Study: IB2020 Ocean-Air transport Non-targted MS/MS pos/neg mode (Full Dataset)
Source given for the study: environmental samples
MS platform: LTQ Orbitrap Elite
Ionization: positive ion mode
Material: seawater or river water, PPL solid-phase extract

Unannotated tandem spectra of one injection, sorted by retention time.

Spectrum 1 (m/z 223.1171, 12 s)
50.0755 [37%], 60.0609 [40%], 102.9067 [44%], 107.0853 [39%], 112.9390 [41%], 135.0787 [96%], 144.0444 [54%], 144.0554 [54%], 145.1000 [46%], 149.0942 [43%], 163.0739 [100%], 177.0893 [82%], 177.1248 [73%], 195.1152 [65%], 197.7707 [43%], 204.8951 [43%], 205.0835 [93%], 205.1198 [45%], 219.8029 [42%]

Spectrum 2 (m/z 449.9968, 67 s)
59.0605 [18%], 188.0694 [5%], 220.0416 [6%], 221.0493 [54%], 264.0312 [6%], 265.0387 [100%], 432.1397 [5%], 449.9962 [25%]

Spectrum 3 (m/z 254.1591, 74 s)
163.0944 [15%], 164.0689 [10%], 166.0480 [8%], 180.0636 [11%], 190.0843 [9%], 191.0904 [9%], 194.0430 [11%], 194.0797 [11%], 194.1158 [12%], 208.0595 [25%], 208.0950 [25%], 222.0738 [14%], 226.0687 [10%], 226.0844 [11%], 236.0547 [67%], 236.0898 [100%], 236.1240 [27%]

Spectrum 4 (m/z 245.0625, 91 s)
187.0562 [2%], 199.0761 [1%], 199.1104 [1%], 217.0996 [1%], 217.1228 [1%], 227.1069 [1%], 245.0616 [100%]

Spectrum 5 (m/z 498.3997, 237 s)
322.2473 [11%], 435.3304 [61%], 453.3412 [100%]

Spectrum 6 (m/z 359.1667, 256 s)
359.1659 [100%]

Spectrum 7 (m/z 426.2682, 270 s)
187.0956 [28%], 394.1967 [12%], 408.1985 [8%], 426.2733 [100%]

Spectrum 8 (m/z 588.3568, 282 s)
92.1287 [90%], 100.9804 [89%], 104.0423 [84%], 223.8332 [96%], 232.1333 [91%], 261.1317 [100%], 363.2960 [92%], 429.9965 [97%], 471.2820 [89%]

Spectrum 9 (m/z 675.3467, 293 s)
133.0852 [1%], 176.1058 [24%], 177.1106 [3%], 187.0953 [1%], 201.1119 [1%], 206.1163 [2%], 234.1115 [2%], 601.3442 [24%], 602.3477 [9%], 675.3439 [100%]

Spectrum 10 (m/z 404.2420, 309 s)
344.2199 [100%]

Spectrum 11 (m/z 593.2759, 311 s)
140.1060 [35%], 141.1095 [5%], 535.2739 [3%], 574.3675 [2%], 575.3764 [3%], 593.2710 [100%]

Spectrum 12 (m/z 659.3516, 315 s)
176.1058 [23%], 177.1115 [2%], 206.1165 [3%], 234.1106 [4%], 585.3489 [23%], 586.3507 [7%], 659.3496 [100%]

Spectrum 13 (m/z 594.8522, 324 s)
79.0205 [15%], 100.0511 [27%], 127.0381 [100%], 128.0414 [6%], 145.0486 [55%], 178.0647 [11%], 210.0544 [11%], 221.0198 [6%], 223.0621 [6%], 263.0302 [5%], 265.0725 [6%], 330.9210 [18%], 341.0436 [6%], 408.9344 [11%]

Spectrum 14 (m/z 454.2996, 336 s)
215.1265 [100%], 216.1299 [27%], 259.1526 [18%], 260.1558 [6%], 303.1784 [14%], 304.1822 [7%], 347.2029 [5%], 391.2300 [10%], 392.2331 [6%]

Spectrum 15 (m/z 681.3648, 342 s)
681.3624 [100%], 681.5078 [3%]

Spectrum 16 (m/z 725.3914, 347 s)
725.3880 [100%], 725.4976 [3%], 725.5465 [3%]

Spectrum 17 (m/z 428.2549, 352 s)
252.1575 [1%], 275.1099 [1%], 288.1343 [1%], 392.2769 [5%], 393.2801 [1%], 428.2522 [100%]

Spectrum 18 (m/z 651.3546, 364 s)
651.3521 [100%]

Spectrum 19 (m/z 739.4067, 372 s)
739.4039 [100%]

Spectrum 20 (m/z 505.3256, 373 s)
389.2775 [7%], 469.3022 [10%], 487.3137 [100%]

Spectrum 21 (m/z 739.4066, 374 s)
739.4041 [100%], 739.5671 [3%]

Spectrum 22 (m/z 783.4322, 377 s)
783.4302 [100%]

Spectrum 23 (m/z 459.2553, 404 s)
459.2538 [100%]

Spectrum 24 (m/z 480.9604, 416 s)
109.8720 [9%], 127.0381 [98%], 145.0485 [100%], 287.1412 [9%], 395.1614 [9%]

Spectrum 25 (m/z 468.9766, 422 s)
169.0121 [6%], 174.0665 [12%], 175.0742 [5%], 176.0773 [1%], 186.0146 [2%], 300.9703 [1%], 324.0612 [1%], 326.9496 [1%], 342.0712 [1%], 468.9750 [100%]

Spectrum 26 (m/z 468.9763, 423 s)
169.0125 [5%], 174.0668 [11%], 175.0746 [5%], 176.0777 [1%], 186.0152 [2%], 300.9704 [1%], 324.0622 [1%], 326.9504 [1%], 342.0713 [1%], 468.9758 [100%]

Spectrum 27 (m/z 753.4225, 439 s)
551.2982 [1%], 753.4198 [100%]

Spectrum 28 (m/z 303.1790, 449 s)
113.0590 [24%], 145.0992 [18%], 157.0993 [15%], 173.0941 [16%], 189.1259 [14%], 197.1152 [15%], 197.1302 [24%], 197.1521 [34%], 211.1454 [14%], 215.1044 [21%], 215.1253 [48%], 215.1414 [17%], 225.1268 [26%], 229.1199 [18%], 229.1556 [18%], 239.1411 [35%], 243.0988 [16%], 243.1362 [65%], 243.1715 [18%], 257.1134 [20%], 257.1516 [74%], 257.1879 [33%], 259.1499 [17%], 261.1457 [29%], 267.1355 [22%], 267.1719 [18%], 285.1466 [100%], 285.1832 [58%]

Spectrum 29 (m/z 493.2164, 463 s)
457.2376 [80%], 493.2132 [100%]

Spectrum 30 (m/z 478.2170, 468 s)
112.1113 [100%], 238.2153 [9%], 332.2931 [5%], 350.3035 [53%], 478.2140 [14%]
